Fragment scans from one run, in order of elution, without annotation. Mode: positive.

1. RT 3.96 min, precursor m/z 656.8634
**abundant (> 25 %)** 120.0843, 177.1074, 201.1304, 229.1263
**less abundant (5–25 %)** 84.0824, 86.0992, 121.0876, 129.1058, 181.0559, 205.1036, 253.1259, 292.1384, 342.2133, 572.3236

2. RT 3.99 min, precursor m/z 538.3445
**abundant (> 25 %)** 89.0623, 102.0708, 133.0902, 177.1183, 184.0825, 213.1718, 392.2704
**less abundant (5–25 %)** 87.0468, 121.0682, 124.0837, 360.1468, 388.1423, 490.2425, 518.2336

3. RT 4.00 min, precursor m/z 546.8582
**abundant (> 25 %)** 89.0621, 133.0903, 337.1159
**less abundant (5–25 %)** 102.0706, 124.0864, 177.1183, 233.0867, 338.1188, 545.3065
**low abundance (≤ 5 %)** 80.0585, 134.0934, 144.0815, 155.1040, 221.1449

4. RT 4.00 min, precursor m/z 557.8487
**abundant (> 25 %)** 89.0627, 120.0840, 133.0897, 144.0823, 165.1076, 166.0947, 177.1179, 276.1439, 277.1469
**less abundant (5–25 %)** 86.0995, 121.0885, 124.0853, 201.1299, 221.1471

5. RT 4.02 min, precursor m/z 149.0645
**abundant (> 25 %)** 95.0518, 105.0377
**less abundant (5–25 %)** 77.0412, 106.0474, 149.0653
**low abundance (≤ 5 %)** 78.0461, 91.0579, 96.0567, 103.0579, 106.0743

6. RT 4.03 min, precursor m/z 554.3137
**abundant (> 25 %)** 120.0846, 165.1072, 276.1429
**less abundant (5–25 %)** 86.0989, 121.0874, 159.1182, 166.0919, 197.1352, 242.0910, 248.1481, 259.1169, 277.1451, 279.1792, 389.2308

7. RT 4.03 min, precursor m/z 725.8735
**abundant (> 25 %)** 185.1707, 187.1500
**less abundant (5–25 %)** 86.0987, 120.0849, 136.0799, 143.1236, 188.1541, 213.1672, 215.1456, 230.0833, 293.1230, 330.1745, 349.1624, 377.1582

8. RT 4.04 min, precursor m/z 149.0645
**abundant (> 25 %)** 95.0522, 105.0385
**less abundant (5–25 %)** 77.0401, 106.0396, 149.0644
**low abundance (≤ 5 %)** 78.0440, 79.0008, 96.0548, 105.0082

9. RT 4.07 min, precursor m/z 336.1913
**abundant (> 25 %)** 130.0693, 176.0766
**less abundant (5–25 %)** 103.0564, 131.0727, 146.1010, 177.0797
**low abundance (≤ 5 %)** 107.0515, 120.0844, 131.0531, 148.0805, 158.0644, 192.1082, 222.0834, 290.1834

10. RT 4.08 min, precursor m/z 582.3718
**abundant (> 25 %)** 89.0625, 124.0865, 133.0910, 177.1184, 267.1655
**less abundant (5–25 %)** 80.0574, 87.0473, 102.0700, 126.0259, 155.1028, 246.9840, 337.1190, 487.1836, 579.3684

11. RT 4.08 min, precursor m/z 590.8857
**abundant (> 25 %)** 89.0620, 107.0527, 131.0534, 133.0900, 177.1177, 283.1781, 307.1781, 349.1927
**less abundant (5–25 %)** 144.0824, 175.1013, 337.1159, 360.1477, 361.1916, 388.1389

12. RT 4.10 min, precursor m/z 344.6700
**abundant (> 25 %)** 85.0423, 107.0524, 110.0745, 130.0694, 136.0799, 156.0851, 183.0976, 184.0821, 269.1707
**less abundant (5–25 %)** 105.0371, 136.0557, 163.0829, 191.0973, 223.1622

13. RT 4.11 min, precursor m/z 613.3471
**abundant (> 25 %)** 86.0997, 89.0628, 120.0844, 133.0901, 166.0921, 177.1130, 201.1306, 223.1155, 229.1254, 342.2020
**less abundant (5–25 %)** 129.1071, 276.1792, 281.1639, 538.1747

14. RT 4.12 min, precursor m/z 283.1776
**abundant (> 25 %)** 107.0529, 165.1073, 193.1043, 211.0825
**less abundant (5–25 %)** 136.0675, 137.1127, 165.0749, 183.0881, 197.0653, 198.0728, 199.0816, 212.0861, 225.0981, 236.1488

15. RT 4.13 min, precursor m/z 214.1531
**abundant (> 25 %)** 100.0797, 126.1330, 150.1341, 168.1456
**less abundant (5–25 %)** 94.0688, 96.0837, 105.0381, 106.0425, 109.1050, 110.1014, 112.0801, 169.1492, 172.1403, 214.1524

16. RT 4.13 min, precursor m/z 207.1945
**abundant (> 25 %)** 94.0684, 105.0371, 107.0766, 108.0853, 134.1012, 164.1502
**less abundant (5–25 %)** 115.0587, 120.0856, 122.1012, 132.0873, 147.1106, 149.0656, 165.1569, 190.1649

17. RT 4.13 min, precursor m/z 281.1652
**abundant (> 25 %)** 197.0672, 211.0846, 225.1006
**less abundant (5–25 %)** 107.0533, 165.1089, 183.0876, 193.0733, 193.1063, 199.0830, 207.0883, 212.0896, 239.1202, 263.2227, 281.1622

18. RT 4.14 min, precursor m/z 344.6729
**abundant (> 25 %)** 105.0380, 130.0708, 163.0821
**less abundant (5–25 %)** 107.0536, 110.0747, 149.0661, 156.0870, 164.0857, 183.1000, 184.0835, 186.1196, 221.1274, 227.0935, 241.1072

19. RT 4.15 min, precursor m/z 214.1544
**abundant (> 25 %)** 100.0805, 106.0422, 126.1341, 150.1349, 168.1467
**less abundant (5–25 %)** 84.0855, 96.0841, 105.0383, 108.0854, 109.1062, 110.1035, 112.0813, 150.0700, 172.1418

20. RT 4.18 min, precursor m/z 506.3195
**abundant (> 25 %)** 86.1003, 120.0860, 133.0669, 233.1757, 261.1721, 309.1006, 327.1125, 490.1829
**less abundant (5–25 %)** 199.1893, 234.1781, 246.1565, 281.1064, 291.0897, 299.1157

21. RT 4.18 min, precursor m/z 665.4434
**abundant (> 25 %)** 89.0633, 130.0551, 133.0913, 147.0839, 230.1609, 243.1808, 248.1361
**less abundant (5–25 %)** 129.1082, 169.1050, 177.1204, 268.1782, 343.2504, 415.2509, 528.3398

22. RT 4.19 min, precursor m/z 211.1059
**abundant (> 25 %)** 105.0384, 149.0662, 150.1346, 168.1468
**less abundant (5–25 %)** 77.0421, 84.0841, 95.0532, 108.0851, 112.0803, 126.0959, 126.1334, 172.1413
**low abundance (≤ 5 %)** 106.0412, 150.0674

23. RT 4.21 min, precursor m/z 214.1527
**abundant (> 25 %)** 108.0850, 126.1327, 150.1340, 168.1455
**less abundant (5–25 %)** 84.0475, 84.0840, 94.0687, 100.0794, 110.1005, 112.0798, 126.0964, 169.1488, 172.1410, 214.1534

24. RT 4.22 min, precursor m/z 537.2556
**abundant (> 25 %)** 170.0670, 184.0832
**less abundant (5–25 %)** 86.1003, 138.0600, 171.0711, 183.1001, 185.0860, 328.1795, 342.1955, 392.1758, 535.3300
**low abundance (≤ 5 %)** 169.0839, 201.1326, 393.1789

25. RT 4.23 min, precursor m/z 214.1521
**abundant (> 25 %)** 108.0845, 126.1324, 150.1337, 168.1447
**less abundant (5–25 %)** 84.0475, 84.0836, 100.0801, 105.0378, 106.0412, 112.0795, 126.0962, 169.1492, 172.1407, 214.1519

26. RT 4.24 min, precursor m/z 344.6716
**abundant (> 25 %)** 85.0425, 105.0373, 107.0528, 110.0749, 130.0698, 163.0818, 183.0995, 184.0825, 188.0803, 269.1714
**less abundant (5–25 %)** 136.0799, 142.0734, 156.0855, 223.1629

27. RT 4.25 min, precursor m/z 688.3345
**abundant (> 25 %)** 269.1714, 392.1744, 688.3341
**less abundant (5–25 %)** 110.0751, 183.0983, 184.0826, 270.1734, 293.1506, 295.1493, 321.1468, 348.1590, 351.2266, 393.1787, 452.2446

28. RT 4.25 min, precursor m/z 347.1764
**abundant (> 25 %)** 96.0481, 107.0525, 110.0750, 130.0699, 136.0811, 142.0720, 148.0809, 174.0982, 184.0820, 188.0805, 189.1094, 191.0892, 231.1223, 269.1703

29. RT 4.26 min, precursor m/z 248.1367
**abundant (> 25 %)** 103.0575, 110.0637, 160.1178, 184.1188, 202.1298
**less abundant (5–25 %)** 79.0566, 107.0527, 120.0850, 128.0670, 143.0898, 144.0860, 161.1205, 206.1240, 248.1371

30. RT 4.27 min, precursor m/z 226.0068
**abundant (> 25 %)** 136.0258, 179.9999
**less abundant (5–25 %)** 105.0373, 149.0642, 166.9916, 181.0034, 181.9961, 207.9956
**low abundance (≤ 5 %)** 95.0514, 104.0522, 109.0138, 116.0531, 137.0269, 138.0213

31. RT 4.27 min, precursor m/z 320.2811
**abundant (> 25 %)** 108.0836, 164.1493, 190.1644
**less abundant (5–25 %)** 70.0678, 94.0679, 108.0599, 112.0793, 120.0840, 146.0402, 165.1527, 169.1398, 191.1706, 231.1324, 277.1418

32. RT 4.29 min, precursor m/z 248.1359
**abundant (> 25 %)** 160.1172, 184.1185, 202.1287
**less abundant (5–25 %)** 79.0571, 91.0567, 103.0571, 107.0518, 110.0631, 120.0847, 128.0660, 143.0895, 144.0854, 161.1202, 206.1237

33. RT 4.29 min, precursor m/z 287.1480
**abundant (> 25 %)** 118.0681, 130.0690, 144.0855, 146.0646, 188.0765
**less abundant (5–25 %)** 110.0630, 112.0784, 116.0743, 142.0697, 143.0757, 147.0681, 158.0866, 170.0650, 183.0968

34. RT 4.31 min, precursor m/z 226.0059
**abundant (> 25 %)** 105.0363, 136.0255, 149.0650, 179.9989
**less abundant (5–25 %)** 95.0500, 166.9908, 181.0027, 181.9939, 207.9959
**low abundance (≤ 5 %)** 106.0410, 109.1040, 116.0528, 123.0867, 137.0287

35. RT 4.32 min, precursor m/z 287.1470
**abundant (> 25 %)** 130.0680, 144.0852, 146.0645, 188.0757
**less abundant (5–25 %)** 110.0625, 112.0775, 118.0690, 142.0704, 143.0754, 147.0676, 156.0697, 158.0843, 170.0647, 183.0962

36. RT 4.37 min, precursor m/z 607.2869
**abundant (> 25 %)** 103.0411, 127.0413, 145.0526
**less abundant (5–25 %)** 85.0293, 107.0507, 163.0626, 173.0627, 187.0645, 187.1164, 247.0885, 307.1713, 349.1863, 373.1887, 391.1987

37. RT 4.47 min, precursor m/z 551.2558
**abundant (> 25 %)** 184.0779
**less abundant (5–25 %)** 183.0941, 185.0811, 392.1655, 393.1689
**low abundance (≤ 5 %)** 130.0671, 156.0818, 170.0626, 185.1085, 211.0897, 315.1756, 325.1589, 342.1861, 551.2541

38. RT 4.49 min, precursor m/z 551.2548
**abundant (> 25 %)** 184.0772
**less abundant (5–25 %)** 183.0942, 185.0820, 338.1090, 392.1648, 393.1682, 549.3270
**low abundance (≤ 5 %)** 130.0668, 156.0824, 185.1102, 211.0851, 337.1085, 549.2753, 551.2571

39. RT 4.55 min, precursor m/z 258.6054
**abundant (> 25 %)** 105.0343, 163.0768, 197.0141, 215.0246
**less abundant (5–25 %)** 106.0378, 160.9934, 179.0029
**low abundance (≤ 5 %)** 77.0393, 95.0496, 164.0810, 198.0166, 216.0278, 229.0399, 233.0353

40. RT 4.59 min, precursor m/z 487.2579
**abundant (> 25 %)** 170.0612
**less abundant (5–25 %)** 171.0642, 184.0769, 261.1111
**low abundance (≤ 5 %)** 141.1027, 169.0773, 172.0676, 183.0938, 185.0805, 249.1479, 293.1290, 301.1556, 325.1467, 328.1677

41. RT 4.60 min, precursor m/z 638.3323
**abundant (> 25 %)** 181.0510, 269.1620, 342.1842
**less abundant (5–25 %)** 163.0762, 183.0929, 199.0608, 204.0902, 270.1670, 293.1432, 325.0954, 343.1865, 378.1508, 452.2299, 638.3337

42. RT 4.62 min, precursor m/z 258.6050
**abundant (> 25 %)** 105.0339, 163.0762, 179.0028, 197.0137, 215.0244
**less abundant (5–25 %)** 95.0501, 106.0375, 160.9926, 164.0807, 216.0284, 233.0343
**low abundance (≤ 5 %)** 131.0019, 191.0618, 198.0175

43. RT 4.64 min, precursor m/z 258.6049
**abundant (> 25 %)** 105.0340, 163.0763, 197.0137, 215.0239
**less abundant (5–25 %)** 106.0374, 160.9921, 179.0031, 216.0263
**low abundance (≤ 5 %)** 77.0394, 95.0479, 164.0801, 191.0617, 198.0182, 233.0334

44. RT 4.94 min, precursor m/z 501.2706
**abundant (> 25 %)** 184.0761
**less abundant (5–25 %)** 156.0800, 183.0918, 185.0791, 261.1096, 342.1815
**low abundance (≤ 5 %)** 130.0649, 141.1023, 144.0800, 185.1068, 211.0874, 301.1574, 343.1848, 501.2689

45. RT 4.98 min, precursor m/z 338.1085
**abundant (> 25 %)** 336.2637
**less abundant (5–25 %)** 99.0446, 105.0344, 105.0702, 119.0850, 149.0595, 149.1059, 151.1104, 163.1092, 164.1163, 207.1866, 209.1184, 290.2588, 338.1092

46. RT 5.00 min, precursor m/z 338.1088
**abundant (> 25 %)** 336.2640
**less abundant (5–25 %)** 149.0591, 164.1187, 221.1951, 290.2606
**low abundance (≤ 5 %)** 99.0423, 105.0695, 149.1041, 151.1077, 161.0948, 163.1106, 207.1817, 336.2149, 338.1104

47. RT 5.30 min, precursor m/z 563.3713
**abundant (> 25 %)** 563.3715
**less abundant (5–25 %)** 561.3334
**low abundance (≤ 5 %)** 95.0876, 105.0689, 125.0966, 149.0571, 161.0925, 173.1312, 177.0563, 189.1121, 205.1195, 227.1257, 251.1261, 447.2697

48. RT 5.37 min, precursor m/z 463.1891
**abundant (> 25 %)** 463.1894
**less abundant (5–25 %)** 243.0836, 347.1082
**low abundance (≤ 5 %)** 121.1001, 126.0207, 133.1003, 147.1157, 149.0585, 151.0741, 227.1221, 233.0753, 348.1108, 461.2514, 461.2840

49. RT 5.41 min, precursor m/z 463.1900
**abundant (> 25 %)** 463.1893
**less abundant (5–25 %)** 243.0797, 341.1529, 347.1084
**low abundance (≤ 5 %)** 95.0833, 107.0816, 120.0794, 135.1170, 145.1006, 149.0580, 230.1921, 276.1960, 342.1595, 461.2756

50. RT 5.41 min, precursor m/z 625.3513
**abundant (> 25 %)** 622.0222, 623.0254
**less abundant (5–25 %)** 395.2912, 396.2935, 413.3010, 540.0003
**low abundance (≤ 5 %)** 204.0856, 393.9658, 415.9673, 455.9827, 475.9886, 477.9823, 541.0037, 558.0094

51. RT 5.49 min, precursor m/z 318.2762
**abundant (> 25 %)** 149.0583, 150.0614, 219.1725
**less abundant (5–25 %)** 105.0321, 106.0370, 203.1409, 220.1747
**low abundance (≤ 5 %)** 95.0825, 105.0682, 121.1038, 133.0974, 151.0647, 159.1152, 204.1461

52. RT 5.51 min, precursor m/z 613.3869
**abundant (> 25 %)** 141.0168, 365.3162, 383.3267, 384.3298
**less abundant (5–25 %)** 127.1103, 159.0268, 189.1614, 201.1614, 203.1779, 215.1777, 255.2080, 366.3191
**low abundance (≤ 5 %)** 161.1307, 163.1466

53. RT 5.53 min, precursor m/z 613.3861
**abundant (> 25 %)** 141.0165, 365.3159, 383.3265, 384.3292
**less abundant (5–25 %)** 127.1100, 159.0275, 189.1618, 201.1624, 215.1773, 255.2076, 366.3198, 381.3107, 401.3370, 559.3559

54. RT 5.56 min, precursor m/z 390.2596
**abundant (> 25 %)** 85.0273, 119.0842, 144.0999, 157.0465, 390.2580
**less abundant (5–25 %)** 79.0523, 81.0678, 91.0526, 105.0691, 117.0689, 131.0855, 145.0999, 161.1309, 277.1375

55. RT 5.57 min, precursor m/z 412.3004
**abundant (> 25 %)** 85.0268, 410.2863, 412.3010
**less abundant (5–25 %)** 91.0527, 95.0833, 107.0845, 109.0992, 119.0842, 121.0994, 133.0993, 144.1001, 145.0480, 163.1465, 189.1617

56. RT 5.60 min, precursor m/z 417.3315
**abundant (> 25 %)** 85.0272, 255.2081, 257.2228, 339.2481, 353.3147, 415.2966, 417.3324
**less abundant (5–25 %)** 109.0978, 135.1140, 144.1008, 147.1148, 161.1308, 273.2184, 415.2455

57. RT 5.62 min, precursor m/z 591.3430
**abundant (> 25 %)** 397.3048, 398.3078
**less abundant (5–25 %)** 125.0941, 141.0163, 159.0271, 189.1099, 213.1108, 227.1251, 261.2170, 269.1874, 379.2952, 383.2007, 401.2110, 415.3152

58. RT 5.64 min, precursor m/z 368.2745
**abundant (> 25 %)** 85.0271, 368.2746
**less abundant (5–25 %)** 81.0692, 95.0842, 109.0995, 123.1145, 133.0994, 144.0998, 189.1610
**low abundance (≤ 5 %)** 119.0837, 147.1151, 157.0477, 163.1451, 207.1714

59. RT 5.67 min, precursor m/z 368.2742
**abundant (> 25 %)** 85.0268, 368.2750
**less abundant (5–25 %)** 81.0691, 95.0839, 109.0991, 144.0999, 163.1456, 189.1608, 227.0788
**low abundance (≤ 5 %)** 119.0834, 123.1141, 133.0989, 147.1156, 157.0478

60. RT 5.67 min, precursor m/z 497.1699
**abundant (> 25 %)** 233.0751, 381.0882, 497.1703
**less abundant (5–25 %)** 382.0924
**low abundance (≤ 5 %)** 149.0573, 150.0616, 157.0811, 234.0777, 235.0789, 261.1042, 277.0616, 305.0956, 375.1374, 383.0953

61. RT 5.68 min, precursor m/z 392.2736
**abundant (> 25 %)** 85.0273, 144.0999, 392.2729
**less abundant (5–25 %)** 91.0520, 93.0684, 95.0849, 105.0684, 119.0847, 133.0987, 135.1150, 145.1000, 147.1140, 157.0497, 189.1616

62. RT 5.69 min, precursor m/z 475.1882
**abundant (> 25 %)** 149.0576
**less abundant (5–25 %)** 105.0316, 149.0225, 150.0602, 163.0730, 193.0839
**low abundance (≤ 5 %)** 95.0488, 165.0900, 227.1251, 233.0734, 355.1610, 361.1231, 429.3277, 473.2517

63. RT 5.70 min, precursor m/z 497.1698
**abundant (> 25 %)** 233.0749, 497.1699
**less abundant (5–25 %)** 277.0647, 381.0890, 382.0927
**low abundance (≤ 5 %)** 129.0497, 157.0826, 161.0327, 163.0710, 234.0773, 261.1070, 278.0660, 305.0958, 375.1355

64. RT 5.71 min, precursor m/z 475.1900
**abundant (> 25 %)** 105.0317, 149.0574, 163.0726
**less abundant (5–25 %)** 149.0210, 150.0603, 161.0344, 164.0787, 257.0933, 261.1075, 355.1609, 361.1194, 415.1786, 473.2889, 475.1969

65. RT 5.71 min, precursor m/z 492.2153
**abundant (> 25 %)** 105.0315, 149.0210, 149.0572, 163.0728, 233.0743, 277.0631, 381.0892
**less abundant (5–25 %)** 129.0492, 150.0625, 164.0760, 165.0891, 193.0836, 375.1339, 489.2771

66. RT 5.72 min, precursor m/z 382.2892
**abundant (> 25 %)** 85.0273, 109.1001, 123.1150, 382.2888
**less abundant (5–25 %)** 69.0683, 81.0686, 95.0832, 121.0985, 144.0995, 147.1136, 153.1254, 165.1252, 241.1395, 255.1573

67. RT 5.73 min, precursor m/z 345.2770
**abundant (> 25 %)** 85.0268, 105.0316, 163.0728
**less abundant (5–25 %)** 86.0302, 144.0997, 183.1709, 285.2020, 345.2751
**low abundance (≤ 5 %)** 91.0523, 95.0840, 106.0345, 109.0991, 147.1144, 164.0764

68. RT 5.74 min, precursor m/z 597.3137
**abundant (> 25 %)** 597.3142
**less abundant (5–25 %)** 211.0893, 227.1250, 409.2124, 437.2060, 595.3330
**low abundance (≤ 5 %)** 125.0938, 189.1120, 367.3319, 387.2290, 410.2146, 415.2229, 438.2101, 594.3264

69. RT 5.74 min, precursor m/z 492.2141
**abundant (> 25 %)** 149.0203, 149.0564, 163.0726, 277.0639, 375.1342
**less abundant (5–25 %)** 105.0315, 121.0632, 129.0488, 133.0991, 164.0760, 295.1100, 381.0899, 489.3043, 490.3201

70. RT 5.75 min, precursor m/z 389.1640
**abundant (> 25 %)** 177.0251, 259.0304, 277.0403, 333.1028, 389.1643
**less abundant (5–25 %)** 85.0271, 119.0847, 123.0030, 133.0990, 159.0158, 231.0364, 287.0959, 315.0904, 334.1037

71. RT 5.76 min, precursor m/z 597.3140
**abundant (> 25 %)** 389.1636, 409.2155, 595.3350, 597.3146
**less abundant (5–25 %)** 189.1076, 227.1265, 283.1513, 333.1031, 337.1014, 390.1700, 410.2214, 437.2089, 594.3144
**low abundance (≤ 5 %)** 175.1479

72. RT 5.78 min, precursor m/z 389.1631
**abundant (> 25 %)** 177.0253, 259.0300, 277.0407, 333.1019, 389.1634
**less abundant (5–25 %)** 85.0269, 105.0328, 123.0033, 149.0580, 159.0176, 163.0360, 202.9669, 287.0954, 315.0929

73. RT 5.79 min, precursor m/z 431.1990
**abundant (> 25 %)** 107.0835, 119.0832, 133.0627, 135.0778
**less abundant (5–25 %)** 91.0527, 120.0869, 129.0522, 133.0987, 136.0829
**low abundance (≤ 5 %)** 105.0690, 111.0400, 134.0659, 147.0637, 429.2667

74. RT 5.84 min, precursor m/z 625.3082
**abundant (> 25 %)** 622.0165, 623.0190
**less abundant (5–25 %)** 539.9949, 625.3054
**low abundance (≤ 5 %)** 151.0723, 393.9615, 413.1709, 413.9669, 437.2074, 455.9791, 475.9860, 477.9793, 540.9952, 558.0046

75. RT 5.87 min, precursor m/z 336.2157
**abundant (> 25 %)** 89.0210, 95.0835, 105.0306, 105.0697, 117.0681, 133.0979, 135.1156, 145.0978, 149.0572, 161.1302, 163.0724, 276.2277, 294.2377, 336.2152

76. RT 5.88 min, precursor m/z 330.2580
**abundant (> 25 %)** 105.0315, 149.0569
**less abundant (5–25 %)** 79.0521, 81.0684, 93.0677, 95.0845, 105.0670, 109.0984, 119.0839, 133.0578, 133.0987, 147.1138, 150.0606, 214.2141

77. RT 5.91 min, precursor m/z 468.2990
**abundant (> 25 %)** 184.0699
**less abundant (5–25 %)** 86.0946, 104.1048, 124.9970, 185.0726, 285.2366, 468.2992
**low abundance (≤ 5 %)** 105.1082, 258.1050, 286.2407, 450.2885

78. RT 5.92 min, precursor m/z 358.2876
**abundant (> 25 %)** 85.0268, 299.2152, 358.2880
**less abundant (5–25 %)** 105.0313, 121.0259, 144.0987, 147.1145, 163.0722, 179.0669, 197.1868, 300.2198
**low abundance (≤ 5 %)** 86.0297, 95.0835, 107.0841

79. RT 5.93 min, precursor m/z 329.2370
**abundant (> 25 %)** 105.0317, 149.0562
**less abundant (5–25 %)** 81.0694, 87.0534, 93.0673, 95.0855, 105.0689, 107.0836, 116.0329, 133.0582, 133.0966, 197.1861, 214.2133, 247.0745

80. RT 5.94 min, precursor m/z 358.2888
**abundant (> 25 %)** 85.0269, 358.2885
**less abundant (5–25 %)** 105.0315, 121.0258, 144.0991, 163.0720, 179.0668, 197.1867, 299.2166
**low abundance (≤ 5 %)** 86.0306, 119.0831, 145.1016, 161.0581, 188.0674

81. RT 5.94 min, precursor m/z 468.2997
**abundant (> 25 %)** 184.0703
**less abundant (5–25 %)** 104.1048, 124.9978, 185.0722, 285.2370, 468.2998
**low abundance (≤ 5 %)** 86.0947, 105.1073, 163.0722, 186.0767, 258.1075, 450.2879

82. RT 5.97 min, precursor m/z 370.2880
**abundant (> 25 %)** 85.0266, 370.2887
**less abundant (5–25 %)** 105.0325, 109.0992, 121.0999, 144.0995, 149.0562, 149.1291, 179.0676, 191.1757, 209.1849, 311.2135
**low abundance (≤ 5 %)** 83.0840, 312.2177

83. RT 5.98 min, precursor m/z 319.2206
**abundant (> 25 %)** 105.0311, 106.0342, 149.0572, 150.0605, 151.0628
**less abundant (5–25 %)** 91.0515, 93.0681, 95.0827, 105.0669, 107.0441, 117.0668, 119.0829, 121.0624, 133.0982

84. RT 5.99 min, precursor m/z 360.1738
**abundant (> 25 %)** 85.0272, 91.0525, 105.0310, 105.0679, 107.0465, 117.0674, 121.0262, 121.0630, 131.0828, 145.0627, 145.0976, 149.0567, 163.0738, 179.0688

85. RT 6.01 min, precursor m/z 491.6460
**abundant (> 25 %)** 105.0314, 149.0569, 334.0903, 475.0970
**less abundant (5–25 %)** 150.0603, 197.0085, 215.0187, 267.0487, 285.0592, 335.0933, 371.0728, 389.0829, 476.1006
**low abundance (≤ 5 %)** 106.0347

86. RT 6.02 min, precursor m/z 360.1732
**abundant (> 25 %)** 105.0315, 149.0569
**less abundant (5–25 %)** 105.0675, 131.0826, 150.0601, 163.0731
**low abundance (≤ 5 %)** 79.0530, 107.0466, 117.0673, 119.0819, 121.0611, 143.0840, 145.0994, 201.1457

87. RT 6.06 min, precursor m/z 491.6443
**abundant (> 25 %)** 105.0310, 149.0564, 334.0894, 475.0957
**less abundant (5–25 %)** 150.0596, 197.0079, 215.0182, 267.0482, 285.0583, 335.0918, 371.0721, 389.0816, 476.0995
**low abundance (≤ 5 %)** 178.9978

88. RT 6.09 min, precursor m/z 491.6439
**abundant (> 25 %)** 105.0308, 149.0562, 334.0887, 475.0948
**less abundant (5–25 %)** 150.0599, 184.0697, 197.0075, 215.0176, 267.0478, 285.0579, 335.0920, 371.0720, 389.0815, 476.0990

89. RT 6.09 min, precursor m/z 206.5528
**abundant (> 25 %)** 105.0319, 178.9989, 197.0080
**less abundant (5–25 %)** 77.0368, 95.0467, 106.0376, 116.9971, 150.9799, 160.9867, 168.9930, 180.0022, 198.0133

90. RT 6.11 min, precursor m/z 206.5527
**abundant (> 25 %)** 105.0316, 178.9963, 197.0080
**less abundant (5–25 %)** 77.0358, 95.0450, 106.0347, 160.9875, 198.0119

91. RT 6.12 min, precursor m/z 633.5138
**abundant (> 25 %)** 149.0560, 337.0966
**less abundant (5–25 %)** 150.0580, 165.0863, 245.2206, 263.2300, 281.2404, 299.2519, 319.0847, 319.2162, 338.0994
**low abundance (≤ 5 %)** 135.1132, 227.1233, 317.1313

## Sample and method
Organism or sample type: Homo sapiens
Acquired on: maXis
Preparation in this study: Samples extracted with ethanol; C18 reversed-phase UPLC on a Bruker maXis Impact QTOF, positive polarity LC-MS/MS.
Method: C18 RP-UPLC maXis Impact positive mode
Material: feces
Clinical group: healthy late preterm infant
